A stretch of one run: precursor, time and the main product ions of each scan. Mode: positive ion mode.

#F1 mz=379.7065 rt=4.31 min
# very strong (over 50%)
217.1318
# strong (20 to 50%)
120.0788,143.1158,199.1063,227.1013,229.1166,245.1265
# medium (5 to 20%)
118.0844,141.0999,169.0951,169.1317,171.1108,183.1114,197.1262,218.1345,246.1292,268.1646,326.1703,344.1811
# weak (up to 5%)
102.0526,247.1287,298.1546

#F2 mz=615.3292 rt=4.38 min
# very strong (over 50%)
136.0739,197.1267,217.1322,235.1427,243.1318,337.2224,359.1920
# strong (20 to 50%)
102.0527,155.0795,183.1476,198.1273,225.1230,241.0808,244.1292,245.1266,259.0915,262.1389,263.1385,341.1785,354.1645,360.1914,365.2178

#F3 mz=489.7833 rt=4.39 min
# very strong (over 50%)
226.1174,229.1533,340.1600
# strong (20 to 50%)
173.1270,326.2046,453.2419
# medium (5 to 20%)
115.0843,183.1477,198.1222,201.1216,211.1431,227.1185,230.1541,243.1080,323.1364,323.1692,327.2090,341.1631,408.2219,425.2503,437.2137,454.2463

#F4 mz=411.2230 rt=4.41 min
# very strong (over 50%)
169.1319
# strong (20 to 50%)
155.0796,167.0799,197.1267,215.1366
# medium (5 to 20%)
84.0434,102.0521,127.0842,170.1348,195.0742,213.0846,216.1411,241.0798,254.1492,255.0951,272.1613,292.1288,310.2093,338.1337,367.2320,409.2063
# weak (up to 5%)
129.0649

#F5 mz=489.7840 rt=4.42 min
# very strong (over 50%)
173.1265,226.1174,229.1533,340.1591
# strong (20 to 50%)
326.2059,453.2454
# medium (5 to 20%)
115.0833,198.1215,201.1196,227.1221,230.1566,243.1057,312.1674,323.1344,327.2083,341.1616,425.2487,437.2106,454.2496
# weak (up to 5%)
86.0958,183.1486,408.2203

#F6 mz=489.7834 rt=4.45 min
# very strong (over 50%)
173.1274,226.1172,229.1532,340.1603
# strong (20 to 50%)
326.2047,453.2469
# medium (5 to 20%)
115.0840,174.1299,198.1227,200.1354,201.1224,226.0847,227.1227,230.1577,243.1075,312.1645,323.1342,327.2074,341.1640,425.2511,437.2151,454.2466

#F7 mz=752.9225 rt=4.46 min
# very strong (over 50%)
215.1374
# strong (20 to 50%)
226.1174,340.1605,453.2448,638.3494,653.3606
# medium (5 to 20%)
173.1264,216.1408,230.1122,316.1853,341.1624,409.2423,425.2487,454.2462,522.2682,537.3004,540.2765,620.3393,635.3504,636.3437,639.3511,654.3630

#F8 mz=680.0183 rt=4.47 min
# very strong (over 50%)
205.1173,226.1163,266.1232,323.1696,363.1739,419.7198,527.2787,616.8286
# strong (20 to 50%)
120.0769,155.0912,183.1484,212.1378,235.1210,244.1282,278.1472,296.1588,315.1559,395.2288,528.2851,558.2861,617.3304,628.2983

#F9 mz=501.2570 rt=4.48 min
# very strong (over 50%)
173.1264,215.1373,230.1111,340.1589
# strong (20 to 50%)
155.0801,183.1483,213.0861,226.1178,337.2235,453.2448
# medium (5 to 20%)
120.0778,136.0728,211.1437,217.1318,229.1531,231.1150,233.1273,245.1261,252.1334,261.1221,365.2167,425.2482

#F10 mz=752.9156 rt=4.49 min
# very strong (over 50%)
215.1355
# strong (20 to 50%)
226.1150,340.1572,453.2403,638.3450,653.3552
# medium (5 to 20%)
216.1387,230.1100,308.1925,316.1825,341.1595,409.2392,425.2460,454.2425,522.2632,537.2963,540.2727,620.3351,635.3441,636.3365,639.3472,654.3589

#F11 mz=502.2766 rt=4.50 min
# very strong (over 50%)
173.1118,173.1313,183.1331,215.1215,215.1568,226.1024,226.1344,230.0872,230.1237,340.1290,340.1870
# strong (20 to 50%)
115.0827,136.0607,136.0864,155.0842,213.0661,213.1000,217.1101,233.1421,245.1295,337.1924,337.2476

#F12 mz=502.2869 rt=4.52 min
# very strong (over 50%)
173.1239,215.1286,226.1193,230.1013,340.1613
# strong (20 to 50%)
136.0775,155.0779,183.1455,198.1190,211.1521,213.0890,229.1636,337.2286,391.2101,453.2202
# medium (5 to 20%)
133.0499,245.1248,294.1676,312.1856,337.1906,341.1631,365.2328

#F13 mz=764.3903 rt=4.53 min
# very strong (over 50%)
215.1352
# strong (20 to 50%)
226.1144,340.1570,357.2066,453.2421,653.3581,663.8485,664.3519
# medium (5 to 20%)
173.1230,216.1348,229.1463,233.1241,261.1190,316.1824,376.1795,409.2353,425.2436,454.2395,635.3482,636.3293,638.3439,664.8519

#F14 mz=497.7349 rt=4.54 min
# very strong (over 50%)
116.0663,136.0833,230.0851
# strong (20 to 50%)
101.0757,116.0349,116.1193,120.0669,231.0936,233.1359,247.0958,248.1105
# medium (5 to 20%)
86.0903,136.0358,185.0414,185.0811,243.1162,244.0992,247.1339,248.0862,248.1399,261.1138,358.1167

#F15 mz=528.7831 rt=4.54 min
# very strong (over 50%)
155.0797,186.1215,229.1524,284.1229
# strong (20 to 50%)
127.0843,397.2047
# medium (5 to 20%)
132.0992,141.0996,169.0952,173.1259,187.1240,214.1158,215.1378,217.1315,219.1308,230.1563,256.1280,285.1263,300.1525,302.1484,369.2123,496.2782

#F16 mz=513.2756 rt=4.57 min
# very strong (over 50%)
245.1088
# strong (20 to 50%)
342.1728,455.2546
# medium (5 to 20%)
120.0761,171.1435,181.0931,195.1072,199.1381,209.0874,217.1276,227.0958,246.1122,343.1768,358.2023,375.2321,427.2599,456.2595,472.2810,486.2618
# weak (up to 5%)
173.1236,233.1592,473.2828

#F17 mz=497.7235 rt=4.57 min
# very strong (over 50%)
116.0655,136.0711
# strong (20 to 50%)
120.0766,185.0506,230.0704,233.1221,244.0863,247.0957,261.1155,358.1272,359.1139
# medium (5 to 20%)
101.0674,217.1238,226.0779,231.1052,245.1177,248.0826,276.1269,328.1171,341.0995,443.1467,460.1726

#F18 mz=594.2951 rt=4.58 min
# very strong (over 50%)
136.0700,155.0770,183.1433,212.0975,217.1273,235.1384,300.1180,317.1388,337.2170
# strong (20 to 50%)
120.0742,203.0603,211.1402,215.1308,220.0838,229.1469,240.1627,245.1249,252.1299,263.1348,318.1292,365.2091
# medium (5 to 20%)
399.1952

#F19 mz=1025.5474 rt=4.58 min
# very strong (over 50%)
827.4225,1025.5447
# strong (20 to 50%)
583.3210,781.4376,828.4061
# medium (5 to 20%)
245.1101,342.1759,373.1624,455.2624,584.3237,653.3900,782.4568,829.4042
# weak (up to 5%)
355.1603,356.1386,456.2657,472.2906,486.2558,555.3116,654.3923,682.3935,783.4576

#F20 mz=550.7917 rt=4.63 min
# very strong (over 50%)
230.1118
# strong (20 to 50%)
136.0737,155.0795,183.1479,213.0846,217.1324,235.1425,337.2226,365.2161
# medium (5 to 20%)
133.0589,231.1146,240.1677,245.1271,252.1325,263.1375,338.2258,399.2016
# weak (up to 5%)
137.0769,184.1500,218.1362,236.1446,366.2197

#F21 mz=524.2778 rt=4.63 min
# very strong (over 50%)
171.1478,245.1170
# strong (20 to 50%)
120.0788,217.1336,342.1812,425.2129,455.2642
# medium (5 to 20%)
181.0953,183.1451,195.1124,199.1421,209.0900,227.0995,246.1202,343.1878,358.2119,376.6860,425.7141,427.2671,456.2678,472.2946,508.2483

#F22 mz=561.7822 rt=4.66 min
# very strong (over 50%)
136.0737,230.1118
# strong (20 to 50%)
155.0800,183.1463,217.1317,235.1425,337.2216
# medium (5 to 20%)
120.0774,133.0590,137.0766,213.0847,218.1324,231.1120,236.1444,240.1689,245.1265,252.1342,263.1349,338.2235,365.2167,399.2023
# weak (up to 5%)
527.2909

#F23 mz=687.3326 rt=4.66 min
# very strong (over 50%)
229.1531
# strong (20 to 50%)
212.1018,217.0812
# medium (5 to 20%)
167.0803,189.0857,230.1557,288.1175,309.1440,440.2495,516.2092,534.2179,535.2310,647.3010
# weak (up to 5%)
183.1460,184.1074,185.0900,314.1445,343.1968,419.1896,441.2506,605.2573,619.2791

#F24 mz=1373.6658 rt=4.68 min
# very strong (over 50%)
440.2491,934.4169,1373.6604
# strong (20 to 50%)
229.1537,935.4183
# medium (5 to 20%)
212.1006,441.2509,534.2175,553.3337,647.3058,821.3339,822.3318,906.4222,916.4041,917.4073,936.4174,1145.5184
# weak (up to 5%)
619.2802,755.3868,1086.5498,1146.5157,1356.6423

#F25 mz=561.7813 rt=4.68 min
# very strong (over 50%)
136.0739,230.1124
# strong (20 to 50%)
155.0795,183.1475,217.1319,235.1409,337.2214,365.2163
# medium (5 to 20%)
133.0587,137.0737,213.0835,218.1342,231.1140,240.1682,245.1262,252.1341,263.1369,338.2235,366.2205,399.2031
# weak (up to 5%)
120.0770,430.7197

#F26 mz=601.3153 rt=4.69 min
# very strong (over 50%)
136.0729,155.0800,183.1471,217.1305,331.1594,332.1419,337.2187,365.2209
# strong (20 to 50%)
184.1032,212.1016,213.0860,217.0800,229.1531,230.1104,235.1402,245.1278,252.1327,263.1398,314.1333,338.2212,399.2093
# medium (5 to 20%)
366.2085

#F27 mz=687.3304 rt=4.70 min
# very strong (over 50%)
229.1528
# strong (20 to 50%)
212.1018,217.0801
# medium (5 to 20%)
167.0805,184.1070,185.0900,189.0858,230.1559,288.1181,309.1427,314.1443,440.2464,516.2072,534.2186,535.2278
# weak (up to 5%)
120.0785,171.0747,183.1466,195.0744,343.1944,419.1882,647.3032

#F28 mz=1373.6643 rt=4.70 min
# very strong (over 50%)
440.2492,934.4173,1373.6616
# strong (20 to 50%)
229.1533,441.2515,935.4197
# medium (5 to 20%)
212.1008,534.2196,553.3329,619.2780,647.3015,706.3029,755.3959,821.3339,822.3323,906.4254,916.4030,917.4028,936.4214,1086.5472,1145.5228,1146.5155

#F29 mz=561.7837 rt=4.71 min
# very strong (over 50%)
136.0732,230.1120
# strong (20 to 50%)
155.0800,183.1443,217.1317,235.1417,337.2205,365.2159
# medium (5 to 20%)
133.0578,213.0855,218.1349,229.1468,231.1110,236.1411,240.1687,245.1267,252.1369,263.1396,338.2253,360.1898,366.2151,399.2026

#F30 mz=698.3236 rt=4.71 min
# very strong (over 50%)
229.1517
# strong (20 to 50%)
217.0784
# medium (5 to 20%)
120.0790,167.0795,171.0769,183.1475,185.0930,189.0860,211.1413,212.1001,230.1566,288.1154,309.1469,440.2492,462.2337,516.2062,534.2172,554.7676
# weak (up to 5%)
157.0920,184.1055,245.1191,535.2171

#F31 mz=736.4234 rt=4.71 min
# very strong (over 50%)
213.1210
# medium (5 to 20%)
116.0669,200.1376,214.1262,229.1522,230.1140,233.1251,245.1275,247.1383,261.1208,376.1844,638.3422
# weak (up to 5%)
183.1470,211.1404,217.1329,226.1171,228.1287,244.1261,296.1996,308.1919,365.2104,537.3011

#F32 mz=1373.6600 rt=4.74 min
# very strong (over 50%)
440.2431,934.3986,1373.6736
# strong (20 to 50%)
229.1511,935.3875,935.4371
# medium (5 to 20%)
212.1088,441.2503,534.2196,553.3458,647.2819,706.3168,821.3244,906.4193,906.4543,916.4013,917.4290,936.4070,936.4540,1086.5165,1145.4783,1145.5593

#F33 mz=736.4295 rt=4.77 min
# very strong (over 50%)
213.1219
# strong (20 to 50%)
217.1323,245.1272,360.1889
# medium (5 to 20%)
116.0695,136.0745,197.1283,200.1373,213.1581,214.1240,229.1531,263.1382,361.1910,409.2448,523.2529,638.3582
# weak (up to 5%)
183.1479,228.1310,246.1291,261.1213,308.2000,537.3060

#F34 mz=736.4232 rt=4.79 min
# very strong (over 50%)
213.1214,245.1275
# strong (20 to 50%)
217.1306,360.1895
# medium (5 to 20%)
116.0679,120.0780,136.0735,185.1622,200.1374,213.1566,214.1263,218.1339,229.1528,244.1280,246.1315,261.1215,263.1382,361.1919,408.1917,523.2537,620.3477,638.3480

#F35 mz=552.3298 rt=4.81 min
# very strong (over 50%)
211.1251,229.1342
# strong (20 to 50%)
183.1328
# medium (5 to 20%)
136.0629,155.0678,184.1339,212.1280,217.1129,230.0925,230.1369,231.0826,235.1237,324.2008,337.1939,342.2098,365.1874,552.3262
# weak (up to 5%)
86.0874,213.0663,245.1025,252.1143,306.1856

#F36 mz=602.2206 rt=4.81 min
# very strong (over 50%)
217.1142
# strong (20 to 50%)
245.1047,340.1029
# medium (5 to 20%)
116.0590,167.0673,183.1322,218.1165,229.1357,243.0613,257.0704,263.1164,341.1066,360.1608,459.1708
# weak (up to 5%)
136.0604,215.0652,230.0937,246.1104,332.1127,337.1978,365.1913,487.1577

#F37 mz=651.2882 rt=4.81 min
# very strong (over 50%)
212.0845,229.1353
# medium (5 to 20%)
167.0659,183.1333,184.0905,195.0602,213.0812,230.0934,230.1371,264.1045,309.1197,343.1697,423.1613,440.2123
# weak (up to 5%)
226.1004,244.1101,292.1025,326.1545,365.1894,377.1806,423.1900,441.2104

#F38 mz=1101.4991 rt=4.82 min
# very strong (over 50%)
594.2745,595.2590
# strong (20 to 50%)
337.2047,365.1920,596.2520,609.3011,838.3620,838.3970,839.3480,839.3863,871.3832,871.4203
# medium (5 to 20%)
217.1082,217.1190,230.1018,245.0915,245.1161,360.1751,366.1757,577.2451,840.3598,872.4113

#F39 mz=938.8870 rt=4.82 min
# very strong (over 50%)
186.1064,201.1025,284.0981,397.1769,496.2309,527.2359
# strong (20 to 50%)
173.1092,197.1108,199.0537,214.1026,217.0650,226.0970,229.1352,230.0914,233.1324,244.1069,245.1013,344.1530,428.1779,589.1597,610.2744,625.2714

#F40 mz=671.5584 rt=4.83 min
# very strong (over 50%)
473.2119,473.2619
# strong (20 to 50%)
376.1764,376.2069,474.2620
# medium (5 to 20%)
120.0695,195.0893,195.1023,199.1334,217.1200,245.1138,279.1468,342.1415,342.1643,360.1479,360.1736,377.2101
# weak (up to 5%)
126.0428,167.1026,171.1405,475.2052,475.2702

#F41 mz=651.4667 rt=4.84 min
# very strong (over 50%)
212.1198,229.1061,229.1690
# strong (20 to 50%)
212.0593,213.0785,440.2578
# medium (5 to 20%)
86.0765,167.0360,173.0898,183.0963,183.1628,195.0882,201.1129,211.1653,215.0882,230.0783,230.1209,230.1523,244.1194,309.1465,440.1668,440.1942

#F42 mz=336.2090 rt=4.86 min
# very strong (over 50%)
120.0782,171.1463
# strong (20 to 50%)
126.0537,217.1312
# medium (5 to 20%)
98.0586,121.0793,132.0987,167.1189,169.1323,182.1188,195.1100,199.1417,245.1243,279.1642
# weak (up to 5%)
148.0706,180.1113,197.1260,218.1317,268.1953,294.1783,296.1917,297.1990

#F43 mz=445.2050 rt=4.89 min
# very strong (over 50%)
136.0617,217.1132,229.1333
# strong (20 to 50%)
155.0662,235.1231,245.1068
# medium (5 to 20%)
120.0677,127.0726,137.0646,218.1156,230.1385,246.1125,263.1133,286.1520,302.1227,383.1928,399.1650
# weak (up to 5%)
183.1307,233.1101,236.1225,252.1118,400.1738

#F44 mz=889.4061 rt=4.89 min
# very strong (over 50%)
383.1785,383.2083
# strong (20 to 50%)
229.1336,384.2104,627.2650,627.3215
# medium (5 to 20%)
217.1127,245.1085,263.1120,286.1548,360.1477,360.1669,384.1842,399.1534,399.1802,628.2638,628.3253
# weak (up to 5%)
155.0639,230.1380,235.1295,530.2233,661.3124

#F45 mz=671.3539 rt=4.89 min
# very strong (over 50%)
473.1754,473.2935
# strong (20 to 50%)
376.2303,474.1745,474.2146,474.2988
# medium (5 to 20%)
120.0577,120.0781,126.0544,195.0727,217.0907,217.1324,245.1279,279.1241,279.1797,342.1232,342.1877,360.1209,360.2029,376.1460,377.2314
# weak (up to 5%)
171.1184

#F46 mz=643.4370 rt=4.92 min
# very strong (over 50%)
146.9804,229.0010,229.0601,229.1887,229.2328,243.9832,244.0279,244.0906,244.1492,244.1880,244.2229
# strong (20 to 50%)
217.0115,225.9667,226.0055,226.0253,226.2099,229.1163,229.1632,244.1126,244.9855,245.2086,325.3216

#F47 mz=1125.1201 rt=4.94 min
# very strong (over 50%)
781.3757,781.4938,926.3985,926.5374,927.4012,927.5420
# strong (20 to 50%)
583.2557,583.3513,782.3796,782.4956
# medium (5 to 20%)
344.1424,344.1965,455.2106,455.2778,472.1928,472.2576,584.2571,584.3552,653.3297,653.4294,928.4033,928.5450

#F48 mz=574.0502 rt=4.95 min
# very strong (over 50%)
344.1725,474.7293
# strong (20 to 50%)
171.1268,171.1555,199.1117,217.1437,227.0963,245.1048,245.1344,342.1473,342.1663,342.1963,455.2069,455.2546,475.2322
# medium (5 to 20%)
120.0817,217.1099,229.1140,426.2028,427.2943,472.2762,475.7340

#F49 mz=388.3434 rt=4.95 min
# very strong (over 50%)
171.1432,264.0544,297.1288,300.0913,320.1380,368.6571
# strong (20 to 50%)
177.0947,217.1270,283.0484,305.1479,311.1268,318.1022,346.1554,346.6677,347.1563,352.1245,359.6529,368.1516,369.1618,369.6606,370.1448,376.0664

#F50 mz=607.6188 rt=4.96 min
# very strong (over 50%)
230.0989
# strong (20 to 50%)
136.0697,155.0750,183.1417,185.1583,213.1460,213.1673,217.1219,245.1168,337.1819,337.2237
# medium (5 to 20%)
133.0563,211.1368,213.0805,230.0366,231.1073,252.1259,337.2845,338.1961,365.1965,365.2247,399.2236

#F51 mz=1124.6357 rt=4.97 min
# very strong (over 50%)
781.4749,926.5178,927.5220
# strong (20 to 50%)
583.3249,782.4787
# medium (5 to 20%)
342.1797,344.1811,455.2635,472.2466,584.3289,653.4098,682.3950,783.4783,928.5236
# weak (up to 5%)
427.2684,454.2274,456.2665,486.2712,555.3304,585.3345,654.4113,929.5306

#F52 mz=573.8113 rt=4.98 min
# very strong (over 50%)
171.1468,199.1050,227.1001,342.1782,344.1790,455.2616,474.7398
# strong (20 to 50%)
120.0785,195.1101,199.1421,217.1311,229.1166,245.1254,358.2097,426.2128,427.2694,456.2652,472.2891,475.2407,555.3254
# medium (5 to 20%)
326.1694,486.2675

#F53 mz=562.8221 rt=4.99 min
# very strong (over 50%)
120.0786,171.1483,199.1070,217.1324,227.1022,245.1263,342.1797,455.2657
# strong (20 to 50%)
118.0840,126.0529,167.1150,195.1120,229.1180,343.1820,344.1851,358.2157,427.2688,456.2702,472.2861
# medium (5 to 20%)
101.0692,183.1118,555.3337

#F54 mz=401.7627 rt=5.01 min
# very strong (over 50%)
229.1395,251.1401,251.1791
# strong (20 to 50%)
110.0839,166.0429,183.1404,183.1606,223.1423,223.1777,229.1720,234.1262,249.0791,364.2100,364.2494,376.2045
# medium (5 to 20%)
178.1266,211.1249,249.0597,261.1101,261.1276,279.1196,279.1543

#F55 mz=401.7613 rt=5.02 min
# very strong (over 50%)
110.0700,166.0614,229.1376,251.1486
# strong (20 to 50%)
178.1297,183.1339,221.0973,223.1487,229.1723,233.1314,234.1101,234.1270,249.1082,261.1294,364.2101,364.2490,376.1866
# medium (5 to 20%)
86.0959,138.0664,211.1258,376.1582,376.2212

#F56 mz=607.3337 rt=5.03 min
# very strong (over 50%)
230.1118
# strong (20 to 50%)
183.1469,185.1625,213.0854,229.1539,245.1284,337.2190
# medium (5 to 20%)
86.0964,120.0778,136.0748,155.0769,211.1460,213.1568,215.1372,217.1318,226.1153,231.1162,233.1289,240.1735,244.1279,360.1899,365.2158

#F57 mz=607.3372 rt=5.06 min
# very strong (over 50%)
230.1112
# strong (20 to 50%)
136.0712,155.0818,183.1470,213.1581,217.1293,226.1223,229.1490,245.1274,337.2209,360.1901,365.2121
# medium (5 to 20%)
120.0788,199.1089,212.0987,215.1350,231.1016,233.1311,235.1450,263.1425,455.2568,583.3231

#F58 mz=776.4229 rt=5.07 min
# very strong (over 50%)
245.1107
# strong (20 to 50%)
230.1111,583.3224,725.4177
# medium (5 to 20%)
169.1317,197.1260,215.1362,229.1544,244.1275,246.1155,296.1955,331.1600,342.1795,355.1607,395.2593,455.2633,472.2872,530.2934,584.3226,626.3570,707.4041,726.4174

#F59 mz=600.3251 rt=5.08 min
# very strong (over 50%)
136.0743,183.1460,212.1042,217.1331,245.1288,329.1789,337.2220,365.2141
# strong (20 to 50%)
155.0786,213.0954,227.1013,229.1538,232.1274,235.1410,245.1042,252.1299,266.1474,312.1531,330.1698,581.3371
# medium (5 to 20%)
240.1638,338.2201

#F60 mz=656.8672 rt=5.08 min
# very strong (over 50%)
230.1120
# strong (20 to 50%)
213.1582,244.1271,245.1286,337.2206
# medium (5 to 20%)
136.0735,155.0786,183.1470,185.1643,197.1261,211.1417,212.1037,213.0857,217.1280,227.1007,229.1551,231.1121,240.1710,243.1335,312.2267,365.2197,594.3259

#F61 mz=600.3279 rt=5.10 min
# very strong (over 50%)
136.0746,143.1148,171.1109,183.1478,199.1059,217.1310,232.1268,245.1244,329.1797,337.2195,342.1808,344.1790,365.2194,583.3208
# strong (20 to 50%)
155.0794,212.1024,215.0976,227.0989,235.1436,252.1317,312.1505,455.2628

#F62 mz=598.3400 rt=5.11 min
# very strong (over 50%)
136.0749,143.1154,155.0778,171.1111,199.1075,217.1303,227.1017,245.1258,329.1813,337.2193,342.1776,365.2175,583.3195
# strong (20 to 50%)
183.1454,197.1264,212.1031,252.1331,263.1364,312.1521,344.1844,455.2576,456.2658

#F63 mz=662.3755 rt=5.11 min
# very strong (over 50%)
245.1115
# strong (20 to 50%)
397.2426
# medium (5 to 20%)
197.1277,199.1057,246.1150,296.1949,298.1758,342.1783,455.2646,472.2905,496.3115,497.3134,583.3221,584.3228
# weak (up to 5%)
209.0900,217.1301,230.1117,297.1844,369.2492,427.2684,555.3284,593.3621

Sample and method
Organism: Staphylococcus aureus
Instrument: impact
Time: 2.0 h
Method: positive polarity, MS2
Strain: LAC
Medium: CA-MHB
Study: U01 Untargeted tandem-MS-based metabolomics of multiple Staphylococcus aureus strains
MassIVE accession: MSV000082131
